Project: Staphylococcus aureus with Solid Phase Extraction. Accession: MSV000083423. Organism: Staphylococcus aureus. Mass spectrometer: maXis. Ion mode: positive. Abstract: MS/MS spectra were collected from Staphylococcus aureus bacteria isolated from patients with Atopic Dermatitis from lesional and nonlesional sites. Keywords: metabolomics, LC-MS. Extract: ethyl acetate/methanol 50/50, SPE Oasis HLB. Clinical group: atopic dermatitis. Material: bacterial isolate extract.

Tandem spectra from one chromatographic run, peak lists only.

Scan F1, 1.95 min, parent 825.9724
175.992 = 74 | 243.906 = 98 | 244.879 = 90 | 245.898 = 114 | 252.889 = 119 | 266.881 = 75 | 277.930 = 72 | 293.252 = 77 | 305.971 = 102 | 356.914 = 70 | 378.911 = 65 | 452.946 = 63 | 469.894 = 88 | 472.925 = 156 | 540.966 = 81 | 561.927 = 63 | 581.933 = 223 | 597.942 = 77 | 599.959 = 72 | 693.948 = 72 | 713.833 = 65 | 825.971 = 999.

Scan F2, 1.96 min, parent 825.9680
241.942 = 61 | 244.885 = 60 | 245.130 = 68 | 255.945 = 79 | 261.912 = 59 | 263.900 = 57 | 265.899 = 102 | 282.893 = 56 | 283.114 = 50 | 292.920 = 49 | 321.903 = 54 | 335.087 = 65 | 358.896 = 94 | 395.115 = 64 | 434.936 = 61 | 449.908 = 90 | 451.906 = 64 | 462.052 = 57 | 581.932 = 93 | 648.007 = 67 | 673.990 = 50 | 825.966 = 999.

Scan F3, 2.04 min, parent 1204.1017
283.102 = 859 | 283.173 = 51 | 284.115 = 282 | 303.045 = 156 | 303.112 = 78 | 339.198 = 119 | 614.068 = 51 | 621.991 = 78 | 686.744 = 170 | 709.240 = 129 | 728.591 = 82 | 823.750 = 85 | 824.469 = 122 | 825.340 = 44 | 943.992 = 999 | 944.955 = 214 | 945.006 = 245 | 945.068 = 78 | 952.807 = 37 | 1040.655 = 150.

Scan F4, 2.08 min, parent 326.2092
105.067 = 454 | 116.067 = 658 | 119.953 = 590 | 211.147 = 942 | 213.161 = 602 | 223.040 = 465 | 229.158 = 999 | 229.236 = 590 | 246.928 = 272 | 267.265 = 397 | 268.269 = 534 | 285.282 = 828 | 286.918 = 261.

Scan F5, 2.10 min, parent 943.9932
281.800 = 94 | 320.913 = 84 | 342.921 = 99 | 378.786 = 62 | 424.451 = 84 | 454.948 = 84 | 461.964 = 98 | 468.997 = 81 | 566.746 = 37 | 657.964 = 30 | 675.838 = 49 | 677.974 = 56 | 823.743 = 91 | 941.499 = 86 | 942.014 = 96 | 944.007 = 999.

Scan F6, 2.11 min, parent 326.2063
183.132 = 57 | 185.167 = 129 | 211.147 = 113 | 213.066 = 185 | 229.150 = 352 | 267.270 = 267 | 277.104 = 210 | 301.128 = 129 | 326.202 = 999.

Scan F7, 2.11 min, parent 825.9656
227.873 = 105 | 229.936 = 72 | 248.927 = 130 | 262.893 = 78 | 288.956 = 86 | 335.898 = 117 | 355.917 = 82 | 357.908 = 93 | 358.875 = 107 | 449.915 = 80 | 451.907 = 105 | 469.921 = 93 | 470.882 = 120 | 470.916 = 80 | 559.924 = 126 | 561.933 = 91 | 583.924 = 97 | 624.375 = 78 | 643.987 = 95 | 693.948 = 78 | 694.938 = 117 | 825.957 = 999.

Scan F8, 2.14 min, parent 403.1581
136.064 = 79 | 228.008 = 129 | 231.115 = 92 | 236.150 = 27 | 244.133 = 102 | 288.136 = 94 | 300.055 = 121 | 307.862 = 144 | 343.071 = 57 | 403.159 = 999.

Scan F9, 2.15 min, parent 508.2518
165.078 = 45 | 174.087 = 70 | 177.102 = 43 | 187.145 = 88 | 221.094 = 58 | 227.109 = 75 | 228.110 = 102 | 240.107 = 60 | 337.148 = 51 | 338.940 = 60 | 362.179 = 39 | 383.097 = 58 | 391.207 = 78 | 398.988 = 72 | 419.203 = 227 | 420.974 = 76 | 437.200 = 73 | 449.165 = 39 | 462.113 = 31 | 490.238 = 45 | 491.243 = 55 | 508.249 = 999.

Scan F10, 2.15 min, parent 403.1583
213.073 = 246 | 269.076 = 115 | 289.824 = 165 | 345.232 = 162 | 360.093 = 44 | 378.162 = 128 | 403.157 = 999.

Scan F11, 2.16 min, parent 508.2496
110.069 = 127 | 181.111 = 138 | 227.114 = 102 | 228.107 = 115 | 251.139 = 127 | 254.151 = 151 | 327.192 = 149 | 340.191 = 120 | 375.198 = 88 | 378.902 = 86 | 391.194 = 34 | 392.209 = 111 | 394.119 = 88 | 420.203 = 136 | 470.938 = 81 | 474.206 = 93 | 490.239 = 104 | 508.252 = 999.

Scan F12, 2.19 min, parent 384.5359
110.036 = 171 | 111.067 = 206 | 155.085 = 163 | 167.067 = 158 | 171.115 = 193 | 191.077 = 249 | 195.070 = 156 | 205.113 = 301 | 211.143 = 244 | 217.116 = 901 | 218.122 = 226 | 235.119 = 424 | 244.157 = 193 | 247.097 = 143 | 253.165 = 233 | 266.122 = 999 | 296.167 = 324 | 308.184 = 148 | 317.172 = 203 | 318.154 = 364 | 345.145 = 173 | 347.150 = 166.

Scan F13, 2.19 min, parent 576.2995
199.118 = 185 | 211.152 = 133 | 217.116 = 264 | 220.108 = 238 | 225.125 = 131 | 227.002 = 170 | 242.142 = 170 | 249.099 = 406 | 255.059 = 219 | 263.017 = 131 | 266.127 = 389 | 270.150 = 131 | 300.098 = 136 | 314.172 = 999 | 317.182 = 142 | 335.192 = 148 | 346.148 = 187 | 350.135 = 221 | 363.175 = 142 | 376.156 = 173 | 446.746 = 167 | 473.221 = 133.

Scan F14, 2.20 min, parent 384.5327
101.073 = 212 | 103.055 = 283 | 155.089 = 146 | 166.063 = 148 | 168.086 = 144 | 173.100 = 200 | 183.142 = 176 | 215.132 = 142 | 217.117 = 950 | 229.155 = 228 | 235.126 = 194 | 249.092 = 356 | 253.134 = 139 | 266.123 = 999 | 286.173 = 142 | 296.157 = 334 | 314.172 = 388 | 315.144 = 180 | 317.147 = 142 | 339.198 = 139 | 345.160 = 328 | 363.171 = 230.

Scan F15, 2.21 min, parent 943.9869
335.745 = 63 | 346.165 = 71 | 430.831 = 92 | 434.954 = 61 | 435.026 = 56 | 480.984 = 121 | 484.968 = 40 | 538.255 = 89 | 595.007 = 25 | 622.992 = 26 | 623.682 = 61 | 631.184 = 86 | 657.268 = 112 | 658.144 = 36 | 661.073 = 97 | 677.978 = 38 | 713.093 = 54 | 789.973 = 40 | 921.975 = 43 | 923.435 = 69 | 924.024 = 53 | 943.986 = 999.

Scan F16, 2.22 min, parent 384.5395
102.053 = 181 | 110.074 = 332 | 166.058 = 193 | 183.146 = 203 | 199.106 = 203 | 208.118 = 153 | 217.118 = 976 | 229.154 = 244 | 235.116 = 224 | 237.121 = 144 | 249.096 = 281 | 259.070 = 145 | 259.142 = 203 | 266.121 = 999 | 296.155 = 415 | 300.148 = 285 | 314.173 = 739 | 318.144 = 140 | 328.146 = 155 | 345.175 = 179 | 346.151 = 210 | 363.169 = 409.

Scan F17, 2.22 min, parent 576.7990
110.073 = 102 | 155.090 = 104 | 184.161 = 104 | 185.014 = 102 | 193.088 = 133 | 206.096 = 133 | 213.122 = 128 | 217.115 = 410 | 235.122 = 237 | 266.125 = 351 | 314.170 = 999 | 315.174 = 155 | 316.169 = 128 | 322.196 = 139 | 332.116 = 108 | 339.200 = 226 | 355.170 = 126 | 363.163 = 149 | 391.178 = 98 | 559.204 = 128 | 573.320 = 173 | 574.313 = 173.

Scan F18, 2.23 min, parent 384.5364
149.113 = 172 | 181.099 = 229 | 183.152 = 266 | 191.128 = 172 | 207.120 = 213 | 217.117 = 999 | 229.114 = 179 | 266.128 = 507 | 294.898 = 172 | 297.133 = 213 | 300.152 = 470 | 314.169 = 260 | 314.659 = 200 | 315.157 = 197 | 315.182 = 219 | 318.160 = 182 | 327.152 = 200 | 345.156 = 335 | 346.153 = 288 | 358.162 = 219 | 363.165 = 326 | 364.180 = 213.

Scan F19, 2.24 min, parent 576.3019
101.069 = 221 | 155.093 = 251 | 217.113 = 914 | 218.123 = 434 | 235.118 = 620 | 249.100 = 336 | 253.173 = 310 | 266.123 = 680 | 267.129 = 387 | 276.098 = 255 | 301.148 = 298 | 314.173 = 999 | 315.174 = 446 | 323.131 = 306 | 330.167 = 276 | 363.183 = 485 | 389.184 = 217 | 403.172 = 208 | 407.180 = 289 | 517.245 = 247 | 573.309 = 251 | 576.297 = 247.

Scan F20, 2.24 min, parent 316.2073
102.092 = 144 | 184.147 = 334 | 219.140 = 161 | 228.084 = 135 | 236.138 = 178 | 314.109 = 51 | 316.206 = 999.

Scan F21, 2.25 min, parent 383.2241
101.068 = 757 | 110.068 = 462 | 111.062 = 251 | 129.067 = 277 | 166.059 = 238 | 174.103 = 255 | 181.096 = 255 | 198.053 = 229 | 202.113 = 409 | 217.116 = 669 | 221.101 = 233 | 229.152 = 282 | 235.117 = 264 | 253.135 = 238 | 266.126 = 682 | 286.167 = 255 | 296.164 = 625 | 314.171 = 999 | 331.231 = 277 | 346.148 = 418 | 363.181 = 269 | 383.223 = 449.

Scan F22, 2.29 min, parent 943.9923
328.386 = 28 | 398.823 = 60 | 419.752 = 39 | 494.828 = 77 | 546.936 = 88 | 674.968 = 60 | 790.000 = 43 | 848.261 = 81 | 882.013 = 56 | 900.307 = 111 | 903.028 = 86 | 940.982 = 77 | 941.039 = 62 | 943.988 = 999.

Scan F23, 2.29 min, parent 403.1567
133.962 = 54 | 196.082 = 97 | 262.038 = 78 | 291.042 = 80 | 302.159 = 122 | 339.202 = 61 | 344.112 = 49 | 352.101 = 63 | 382.210 = 69 | 403.161 = 999.

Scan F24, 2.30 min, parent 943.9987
245.135 = 55 | 284.123 = 85 | 365.671 = 55 | 393.175 = 95 | 436.998 = 99 | 446.783 = 71 | 486.729 = 75 | 561.261 = 47 | 565.955 = 83 | 566.959 = 24 | 569.907 = 111 | 657.970 = 105 | 669.012 = 59 | 672.626 = 67 | 677.972 = 83 | 741.009 = 65 | 846.871 = 43 | 857.926 = 43 | 901.999 = 120 | 902.364 = 22 | 943.997 = 999.

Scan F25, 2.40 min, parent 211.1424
167.544 = 656 | 168.108 = 999.

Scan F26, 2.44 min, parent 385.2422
84.044 = 312 | 101.070 = 406 | 102.066 = 166 | 110.070 = 333 | 199.110 = 162 | 209.107 = 303 | 215.141 = 999 | 217.077 = 192 | 217.125 = 179 | 222.101 = 166 | 226.040 = 175 | 249.097 = 239 | 266.132 = 580 | 267.130 = 179 | 293.210 = 162 | 296.163 = 260 | 317.156 = 269 | 338.052 = 179 | 348.951 = 226 | 358.164 = 171 | 363.168 = 171 | 383.177 = 435.

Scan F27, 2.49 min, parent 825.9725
175.991 = 118 | 180.933 = 89 | 196.079 = 80 | 229.915 = 84 | 245.883 = 99 | 247.899 = 110 | 254.931 = 120 | 264.906 = 101 | 265.899 = 188 | 288.096 = 154 | 297.957 = 80 | 319.930 = 80 | 397.161 = 145 | 461.984 = 97 | 469.911 = 152 | 483.048 = 99 | 524.343 = 112 | 551.954 = 95 | 583.912 = 97 | 693.973 = 97 | 695.973 = 97 | 825.961 = 999.

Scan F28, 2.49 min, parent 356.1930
147.103 = 159 | 211.035 = 101 | 226.024 = 58 | 239.035 = 206 | 271.126 = 182 | 280.933 = 142 | 288.922 = 148 | 293.196 = 110 | 314.117 = 107 | 331.127 = 136 | 356.196 = 999.

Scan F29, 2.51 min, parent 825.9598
245.901 = 128 | 263.909 = 222 | 272.937 = 103 | 299.913 = 86 | 337.896 = 313 | 340.899 = 69 | 355.900 = 88 | 357.908 = 184 | 367.232 = 67 | 370.141 = 69 | 397.157 = 76 | 444.239 = 81 | 449.959 = 88 | 468.901 = 71 | 469.931 = 205 | 503.948 = 74 | 581.933 = 110 | 582.899 = 66 | 628.243 = 108 | 630.108 = 81 | 695.944 = 71 | 825.970 = 999.

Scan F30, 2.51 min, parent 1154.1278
125.035 = 103 | 130.135 = 50 | 277.190 = 88 | 292.903 = 42 | 426.449 = 42 | 435.143 = 82 | 438.980 = 63 | 584.758 = 72 | 598.610 = 84 | 615.068 = 69 | 649.248 = 40 | 652.212 = 74 | 673.370 = 50 | 676.085 = 82 | 704.369 = 95 | 799.293 = 46 | 867.413 = 44 | 943.781 = 109 | 943.985 = 999 | 945.001 = 324 | 1090.074 = 65 | 1127.201 = 42.

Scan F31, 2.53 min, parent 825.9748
242.187 = 392 | 247.890 = 490 | 248.919 = 392 | 252.933 = 656 | 258.958 = 460 | 265.875 = 460 | 266.894 = 490 | 284.892 = 402 | 297.930 = 509 | 319.930 = 490 | 371.948 = 568 | 427.975 = 431 | 467.917 = 519 | 469.924 = 999 | 507.988 = 519 | 546.943 = 627 | 553.937 = 421 | 583.946 = 548 | 584.705 = 490 | 677.951 = 509 | 678.976 = 451 | 822.001 = 539.

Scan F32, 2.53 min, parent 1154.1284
341.144 = 102 | 375.008 = 83 | 439.192 = 36 | 446.276 = 40 | 545.941 = 88 | 625.064 = 51 | 682.573 = 36 | 788.280 = 73 | 810.236 = 100 | 849.638 = 60 | 898.667 = 71 | 902.067 = 71 | 906.222 = 26 | 943.773 = 43 | 943.899 = 143 | 943.980 = 999 | 944.738 = 68 | 945.000 = 358 | 945.421 = 38 | 945.986 = 120 | 949.396 = 73 | 949.835 = 36.

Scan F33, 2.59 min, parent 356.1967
211.144 = 137 | 243.104 = 54 | 263.095 = 132 | 271.142 = 198 | 307.149 = 155 | 314.878 = 83 | 317.945 = 120 | 332.119 = 129 | 335.106 = 143 | 356.195 = 999.

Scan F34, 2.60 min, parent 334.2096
124.065 = 266 | 127.043 = 283 | 129.062 = 220 | 130.047 = 643 | 147.074 = 729 | 164.090 = 185 | 178.041 = 220 | 183.162 = 166 | 209.135 = 391 | 213.087 = 297 | 223.150 = 198 | 231.098 = 239 | 248.123 = 468 | 249.161 = 999 | 255.085 = 261 | 262.184 = 198 | 285.134 = 306 | 291.014 = 180 | 295.178 = 220 | 308.197 = 338 | 331.112 = 419 | 334.213 = 266.

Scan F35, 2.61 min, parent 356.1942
164.088 = 344 | 188.112 = 369 | 217.101 = 386 | 220.089 = 462 | 251.174 = 92 | 271.142 = 999 | 273.150 = 462 | 284.694 = 201 | 300.110 = 386 | 340.162 = 378.

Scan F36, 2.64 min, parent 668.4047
211.150 = 234 | 247.179 = 160 | 248.120 = 535 | 249.046 = 148 | 258.103 = 180 | 285.108 = 152 | 296.155 = 144 | 308.170 = 242 | 308.935 = 180 | 309.201 = 402 | 312.186 = 156 | 325.182 = 137 | 343.199 = 180 | 426.164 = 172 | 437.685 = 140 | 456.082 = 164 | 459.276 = 254 | 512.273 = 176 | 519.273 = 222 | 555.303 = 281 | 649.779 = 234 | 668.403 = 999.

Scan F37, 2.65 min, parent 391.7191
115.047 = 123 | 147.075 = 402 | 183.147 = 319 | 195.108 = 130 | 197.078 = 156 | 200.134 = 999 | 201.139 = 322 | 228.136 = 434 | 231.104 = 199 | 245.126 = 134 | 247.927 = 177 | 248.124 = 369 | 249.119 = 166 | 260.202 = 134 | 265.045 = 181 | 281.169 = 127 | 291.127 = 322 | 308.195 = 315 | 309.687 = 166 | 312.196 = 130 | 329.078 = 239 | 331.087 = 159.

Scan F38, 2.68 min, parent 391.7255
113.104 = 200 | 130.052 = 217 | 142.110 = 280 | 147.075 = 284 | 155.122 = 168 | 183.118 = 133 | 189.124 = 210 | 195.109 = 154 | 200.096 = 144 | 200.139 = 999 | 201.146 = 207 | 211.144 = 463 | 226.982 = 137 | 228.134 = 533 | 229.130 = 217 | 248.125 = 358 | 280.198 = 189 | 308.188 = 245 | 325.190 = 161 | 329.156 = 144 | 364.213 = 175 | 371.077 = 175.

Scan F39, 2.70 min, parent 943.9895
219.093 = 88 | 244.927 = 55 | 251.933 = 90 | 344.093 = 92 | 352.085 = 118 | 455.161 = 128 | 480.469 = 168 | 494.010 = 59 | 508.233 = 82 | 565.972 = 101 | 568.175 = 92 | 595.182 = 103 | 607.328 = 69 | 659.245 = 55 | 677.998 = 111 | 680.288 = 65 | 702.934 = 92 | 789.918 = 113 | 902.021 = 71 | 921.993 = 55 | 939.376 = 94 | 943.991 = 999.

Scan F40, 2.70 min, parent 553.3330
155.072 = 166 | 167.082 = 147 | 183.147 = 160 | 184.108 = 175 | 185.166 = 153 | 206.111 = 175 | 211.139 = 194 | 212.103 = 144 | 229.151 = 266 | 238.956 = 163 | 245.105 = 182 | 283.155 = 175 | 285.966 = 179 | 308.161 = 163 | 309.146 = 185 | 325.170 = 250 | 440.260 = 282 | 451.944 = 160 | 510.771 = 135 | 515.171 = 150 | 536.293 = 160 | 553.340 = 999.

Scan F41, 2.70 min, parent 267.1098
109.100 = 202 | 194.122 = 119 | 267.106 = 999.

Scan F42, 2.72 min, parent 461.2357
150.059 = 999 | 150.089 = 340 | 155.091 = 266 | 176.074 = 403 | 183.117 = 271 | 183.149 = 482 | 186.080 = 271 | 196.121 = 271 | 208.101 = 251 | 235.115 = 472 | 252.148 = 320 | 266.114 = 827 | 278.145 = 851 | 306.125 = 271 | 318.173 = 281 | 336.097 = 246 | 346.167 = 507 | 349.193 = 315 | 363.178 = 374 | 364.162 = 271 | 395.228 = 325 | 459.259 = 251.

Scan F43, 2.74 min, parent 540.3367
95.011 = 191 | 116.069 = 250 | 159.112 = 231 | 211.143 = 312 | 234.149 = 206 | 245.930 = 180 | 258.158 = 202 | 288.003 = 180 | 294.176 = 187 | 313.115 = 202 | 397.899 = 224 | 409.240 = 180 | 424.420 = 206 | 424.470 = 180 | 427.261 = 209 | 428.248 = 239 | 432.921 = 180 | 453.945 = 176 | 454.928 = 173 | 504.102 = 242 | 507.496 = 195 | 540.339 = 999.

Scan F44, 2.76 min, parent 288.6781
110.069 = 383 | 116.038 = 245 | 116.072 = 999 | 117.078 = 140 | 118.076 = 237 | 179.135 = 202 | 183.150 = 105 | 206.130 = 190 | 223.160 = 470 | 251.152 = 315 | 252.148 = 251 | 280.152 = 102.

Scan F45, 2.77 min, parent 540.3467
98.061 = 266 | 183.148 = 306 | 211.144 = 320 | 230.913 = 195 | 247.932 = 293 | 268.130 = 204 | 299.169 = 218 | 321.926 = 431 | 330.981 = 262 | 331.970 = 200 | 427.250 = 999 | 428.253 = 182 | 431.945 = 209 | 434.949 = 324 | 455.934 = 178 | 480.506 = 284 | 496.651 = 222 | 498.472 = 222 | 507.482 = 231 | 510.283 = 182 | 525.946 = 226 | 540.340 = 919.

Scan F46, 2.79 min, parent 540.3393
104.051 = 268 | 183.148 = 999 | 185.945 = 186 | 195.112 = 242 | 211.142 = 216 | 229.930 = 160 | 259.924 = 195 | 287.994 = 212 | 312.198 = 151 | 322.130 = 212 | 342.949 = 281 | 370.861 = 173 | 428.267 = 303 | 433.911 = 242 | 436.141 = 156 | 443.006 = 203 | 465.018 = 216 | 474.253 = 190 | 489.495 = 229 | 496.263 = 216 | 497.266 = 199 | 540.336 = 705.

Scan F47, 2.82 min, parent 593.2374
141.105 = 68 | 150.049 = 41 | 170.125 = 53 | 176.107 = 32 | 181.085 = 68 | 197.079 = 107 | 240.145 = 61 | 267.109 = 29 | 275.091 = 50 | 279.076 = 38 | 283.179 = 35 | 288.915 = 35 | 350.960 = 34 | 403.149 = 39 | 403.174 = 40 | 414.198 = 47 | 417.173 = 33 | 510.273 = 69 | 518.246 = 48 | 590.317 = 52 | 591.322 = 34 | 593.240 = 999.

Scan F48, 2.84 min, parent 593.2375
185.088 = 169 | 193.102 = 165 | 230.964 = 96 | 255.128 = 129 | 300.149 = 268 | 317.213 = 96 | 345.202 = 165 | 349.132 = 111 | 351.194 = 147 | 351.315 = 117 | 355.207 = 160 | 367.194 = 129 | 418.153 = 123 | 418.179 = 126 | 477.165 = 129 | 486.236 = 178 | 512.251 = 117 | 574.233 = 208 | 583.390 = 102 | 590.336 = 111 | 591.360 = 132 | 593.238 = 999.

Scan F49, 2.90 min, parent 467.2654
173.122 = 153 | 213.121 = 244 | 235.119 = 271 | 243.110 = 134 | 256.037 = 212 | 286.776 = 90 | 298.163 = 55 | 367.172 = 98 | 377.105 = 130 | 382.199 = 212 | 402.097 = 142 | 405.101 = 71 | 424.002 = 181 | 428.056 = 145 | 433.106 = 138 | 433.231 = 220 | 467.264 = 999.

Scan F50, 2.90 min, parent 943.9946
268.056 = 136 | 396.880 = 65 | 403.121 = 128 | 419.140 = 75 | 424.697 = 97 | 449.899 = 77 | 506.234 = 85 | 518.884 = 69 | 541.766 = 81 | 596.243 = 77 | 629.257 = 45 | 637.245 = 67 | 654.625 = 61 | 656.120 = 95 | 678.962 = 22 | 731.044 = 89 | 771.863 = 49 | 942.474 = 102 | 944.000 = 999.

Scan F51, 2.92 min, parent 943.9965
170.974 = 86 | 255.142 = 35 | 389.894 = 75 | 419.200 = 30 | 472.794 = 38 | 527.716 = 62 | 530.130 = 71 | 552.200 = 86 | 565.972 = 64 | 566.588 = 100 | 592.224 = 35 | 592.912 = 60 | 677.986 = 79 | 702.308 = 56 | 729.320 = 29 | 737.433 = 62 | 807.350 = 65 | 860.160 = 41 | 901.985 = 25 | 903.016 = 67 | 913.589 = 116 | 943.986 = 999.

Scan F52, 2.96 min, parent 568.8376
129.100 = 25 | 169.133 = 33 | 213.090 = 56 | 226.121 = 132 | 227.117 = 34 | 228.162 = 24 | 230.112 = 999 | 231.117 = 130 | 241.164 = 23 | 243.139 = 34 | 299.243 = 25 | 328.226 = 23 | 329.183 = 29 | 329.235 = 26 | 339.198 = 58 | 342.253 = 26 | 422.244 = 26 | 437.204 = 32 | 468.249 = 89 | 555.331 = 24 | 566.365 = 23 | 567.308 = 61.

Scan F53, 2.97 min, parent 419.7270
115.086 = 77 | 132.104 = 81 | 134.999 = 71 | 155.079 = 81 | 173.118 = 68 | 183.144 = 80 | 184.147 = 123 | 201.111 = 87 | 201.133 = 83 | 217.141 = 67 | 230.112 = 999 | 232.092 = 114 | 245.144 = 78 | 252.128 = 71 | 285.164 = 80 | 288.978 = 118 | 330.141 = 90 | 337.223 = 173 | 349.188 = 73 | 365.218 = 161 | 366.216 = 124 | 373.219 = 74.

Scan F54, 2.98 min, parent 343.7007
171.114 = 156 | 172.104 = 116 | 203.909 = 93 | 214.125 = 402 | 229.117 = 142 | 229.152 = 999 | 230.156 = 130 | 231.144 = 151 | 235.103 = 153 | 249.137 = 133 | 249.848 = 58 | 257.119 = 116 | 267.066 = 136 | 274.160 = 165 | 285.268 = 217 | 295.200 = 110 | 302.170 = 171 | 309.147 = 165 | 311.189 = 258 | 322.066 = 93 | 329.194 = 107.

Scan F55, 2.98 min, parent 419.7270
133.006 = 60 | 173.123 = 56 | 183.055 = 63 | 183.147 = 84 | 212.150 = 64 | 213.086 = 87 | 217.129 = 141 | 218.172 = 51 | 230.113 = 999 | 231.098 = 63 | 231.116 = 47 | 232.121 = 85 | 245.126 = 145 | 250.018 = 50 | 252.127 = 54 | 253.136 = 54 | 256.149 = 55 | 268.172 = 59 | 318.056 = 49 | 342.175 = 113 | 365.209 = 57 | 400.122 = 55.

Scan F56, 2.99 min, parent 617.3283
115.088 = 176 | 171.111 = 142 | 173.127 = 353 | 174.132 = 121 | 191.082 = 171 | 198.116 = 125 | 202.130 = 130 | 211.135 = 163 | 226.119 = 132 | 257.126 = 148 | 284.143 = 190 | 316.187 = 589 | 351.153 = 130 | 362.144 = 140 | 363.175 = 123 | 371.221 = 130 | 387.237 = 144 | 484.296 = 121 | 516.799 = 138 | 544.283 = 157 | 597.246 = 127 | 617.331 = 999.

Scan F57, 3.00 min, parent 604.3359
130.050 = 88 | 147.076 = 159 | 173.125 = 142 | 184.148 = 63 | 195.080 = 64 | 198.125 = 70 | 201.118 = 63 | 211.139 = 100 | 226.116 = 194 | 230.114 = 66 | 248.121 = 392 | 308.194 = 94 | 312.167 = 85 | 323.140 = 84 | 340.158 = 372 | 453.250 = 184 | 458.256 = 102 | 506.210 = 66 | 537.291 = 83 | 555.313 = 999 | 556.311 = 318 | 557.318 = 74.

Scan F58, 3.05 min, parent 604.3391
147.074 = 177 | 170.046 = 77 | 173.126 = 125 | 195.110 = 94 | 198.121 = 64 | 200.134 = 154 | 226.116 = 176 | 230.104 = 74 | 248.123 = 539 | 249.130 = 85 | 308.191 = 100 | 340.163 = 251 | 423.221 = 63 | 440.246 = 78 | 453.235 = 135 | 458.252 = 140 | 523.316 = 71 | 538.295 = 82 | 540.283 = 95 | 555.317 = 999 | 556.255 = 73 | 556.318 = 180.

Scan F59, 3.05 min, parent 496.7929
120.064 = 216 | 126.058 = 173 | 198.122 = 216 | 211.128 = 268 | 212.102 = 229 | 226.079 = 169 | 227.122 = 216 | 228.183 = 216 | 235.151 = 164 | 340.147 = 156 | 345.173 = 169 | 410.236 = 333 | 417.252 = 186 | 425.268 = 234 | 425.283 = 238 | 427.253 = 999 | 428.259 = 320 | 436.200 = 164 | 450.247 = 208 | 453.239 = 246 | 454.235 = 255 | 493.278 = 169.

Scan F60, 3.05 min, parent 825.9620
230.109 = 146 | 247.895 = 151 | 263.903 = 137 | 298.171 = 125 | 309.912 = 119 | 341.173 = 140 | 341.292 = 119 | 357.913 = 122 | 449.942 = 131 | 454.923 = 151 | 470.261 = 140 | 470.934 = 146 | 559.938 = 178 | 581.963 = 204 | 589.125 = 137 | 665.969 = 134 | 673.932 = 233 | 677.970 = 151 | 693.965 = 157 | 822.508 = 154 | 824.448 = 140 | 825.961 = 999.

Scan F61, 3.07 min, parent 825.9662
181.910 = 274 | 214.123 = 233 | 244.939 = 151 | 246.881 = 145 | 249.006 = 139 | 258.960 = 199 | 264.079 = 135 | 266.878 = 139 | 297.930 = 164 | 302.186 = 126 | 317.891 = 164 | 317.993 = 135 | 335.914 = 221 | 357.891 = 139 | 367.003 = 145 | 394.029 = 129 | 480.241 = 126 | 513.305 = 170 | 693.935 = 183 | 713.954 = 132 | 729.131 = 158 | 825.971 = 999.

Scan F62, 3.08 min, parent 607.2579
147.077 = 146 | 167.096 = 78 | 167.116 = 133 | 174.132 = 86 | 198.115 = 76 | 200.128 = 93 | 201.121 = 93 | 230.144 = 89 | 248.128 = 95 | 340.159 = 260 | 391.214 = 85 | 453.246 = 149 | 454.238 = 128 | 458.265 = 132 | 522.239 = 89 | 555.215 = 76 | 555.313 = 351 | 556.257 = 104 | 556.335 = 141 | 557.320 = 102 | 559.314 = 98 | 607.258 = 999.

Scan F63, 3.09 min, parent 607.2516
174.132 = 167 | 183.149 = 144 | 195.119 = 240 | 212.142 = 249 | 226.114 = 152 | 230.112 = 369 | 239.122 = 179 | 245.130 = 214 | 248.127 = 255 | 250.103 = 152 | 276.145 = 158 | 278.134 = 144 | 308.203 = 296 | 340.116 = 188 | 340.169 = 252 | 343.182 = 170 | 432.196 = 179 | 453.258 = 226 | 454.241 = 208 | 555.309 = 653 | 556.307 = 340 | 607.258 = 999.
